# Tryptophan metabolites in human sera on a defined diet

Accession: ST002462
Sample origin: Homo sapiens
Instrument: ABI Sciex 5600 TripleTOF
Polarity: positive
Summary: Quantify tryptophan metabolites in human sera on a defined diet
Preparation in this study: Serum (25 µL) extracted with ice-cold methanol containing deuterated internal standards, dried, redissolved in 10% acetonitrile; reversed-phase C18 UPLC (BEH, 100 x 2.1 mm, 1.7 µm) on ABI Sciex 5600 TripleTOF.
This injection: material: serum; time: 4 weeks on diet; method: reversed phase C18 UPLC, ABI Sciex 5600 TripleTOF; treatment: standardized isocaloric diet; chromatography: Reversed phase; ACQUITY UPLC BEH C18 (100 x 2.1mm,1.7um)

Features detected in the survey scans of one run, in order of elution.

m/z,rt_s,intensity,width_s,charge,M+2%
115.103,1026,1.2e2,18,-,-
472.408,1026,1.1e2,16,-,-
90.514,1026,1.0e2,23,-,-
171.160,1026,1.0e2,25,-,-
337.205,1026,9.7e1,21,-,-
158.979,1026,8.1e1,18,-,-
96.968,1026,8.0e1,16,-,-
179.126,1026,6.7e1,21,-,-
354.257,1028,1.1e3,16,1,-
280.296,1028,1.1e3,11,-,-
167.051,1028,9.2e2,23,-,-
351.293,1028,7.4e2,16,-,-
332.156,1028,3.6e2,18,1,-
293.175,1028,3.5e2,23,2,-
241.280,1028,1.9e2,62,-,-
297.279,1028,1.5e2,30,-,-
463.397,1028,1.5e2,64,-,-
229.168,1028,1.3e2,37,-,-
342.196,1028,1.2e2,16,-,-
251.156,1028,1.2e2,23,-,-
389.392,1028,9.4e1,18,-,-
243.238,1028,8.3e1,9,-,-
341.311,1028,7.4e1,9,-,-
291.303,1030,9.6e2,11,1,-
317.145,1030,3.9e2,18,-,-
412.011,1030,3.8e2,30,1,-
273.291,1030,1.9e2,21,-,-
365.242,1030,1.8e2,18,-,-
69.998,1030,1.6e2,28,-,-
411.370,1030,1.5e2,23,-,-
357.347,1030,1.5e2,21,-,-
61.044,1030,1.4e2,23,-,-
295.189,1030,1.3e2,18,-,-
253.246,1030,1.2e2,18,-,-
227.227,1030,1.2e2,16,-,-
459.407,1030,1.2e2,18,-,-
296.295,1030,1.1e2,25,-,-
234.118,1030,1.0e2,23,-,-
325.202,1030,9.5e1,39,-,-
352.335,1030,8.8e1,14,-,-
477.418,1030,8.1e1,21,-,-
221.214,1030,6.5e1,18,-,-
463.345,1033,3.4e2,18,1,-
419.404,1033,1.6e2,16,-,-
417.424,1033,1.2e2,9,-,-
235.195,1033,1.1e2,23,-,-
376.337,1033,1.1e2,25,-,-
251.211,1033,1.1e2,21,-,-
271.221,1033,1.0e2,11,-,-
379.329,1033,9.7e1,18,-,-
193.180,1033,9.6e1,21,-,-
275.196,1033,9.2e1,30,-,-
221.141,1033,7.0e1,14,-,-
313.311,1035,1.1e3,9,-,-
331.325,1035,5.5e2,9,-,-
403.332,1035,2.0e2,14,-,-
341.136,1035,1.8e2,67,-,-
371.307,1035,1.2e2,18,-,-
84.003,1035,1.2e2,23,-,-
213.135,1035,1.1e2,32,-,-
99.977,1035,1.1e2,23,-,-
214.205,1035,9.2e1,21,-,-
475.401,1035,9.1e1,21,-,-
193.143,1035,8.4e1,23,-,-
336.172,1037,1.6e2,21,-,-
311.218,1037,1.0e2,21,-,-
271.147,1037,8.7e1,23,-,-
285.158,1040,5.0e2,21,-,-
284.149,1040,3.1e2,16,-,-
341.350,1040,1.3e2,14,-,-
256.260,1040,1.0e2,16,-,-
311.332,1042,6.1e2,32,1,-
469.375,1042,4.2e2,32,-,-
461.384,1042,3.8e2,21,-,-
439.399,1042,2.9e2,11,-,-
442.358,1042,2.3e2,34,-,-
366.278,1044,4.4e2,21,-,-
283.145,1044,4.1e2,21,-,-
383.378,1044,3.2e2,9,-,-
293.320,1047,3.2e2,30,-,-
301.792,1047,2.2e2,11,-,-
212.225,1049,1.0e3,9,-,-
270.312,1049,1.0e3,14,-,-
373.259,1049,9.8e2,16,-,-
226.242,1049,8.8e2,7,-,-
427.301,1049,8.8e2,16,-,-
311.276,1049,8.5e2,9,-,-
163.165,1049,7.5e2,14,-,-
491.434,1049,7.4e2,21,-,-
170.173,1049,6.1e2,7,-,-
160.634,1049,5.7e2,11,-,-
156.154,1049,5.3e2,7,-,-
198.207,1049,5.3e2,14,-,-
97.110,1049,5.0e2,14,-,-
184.190,1049,4.5e2,11,-,-
111.127,1049,3.7e2,16,-,-
114.101,1049,3.4e2,23,-,-
151.163,1049,3.2e2,21,-,-
142.137,1049,3.2e2,7,-,-
451.439,1049,2.7e2,18,-,-
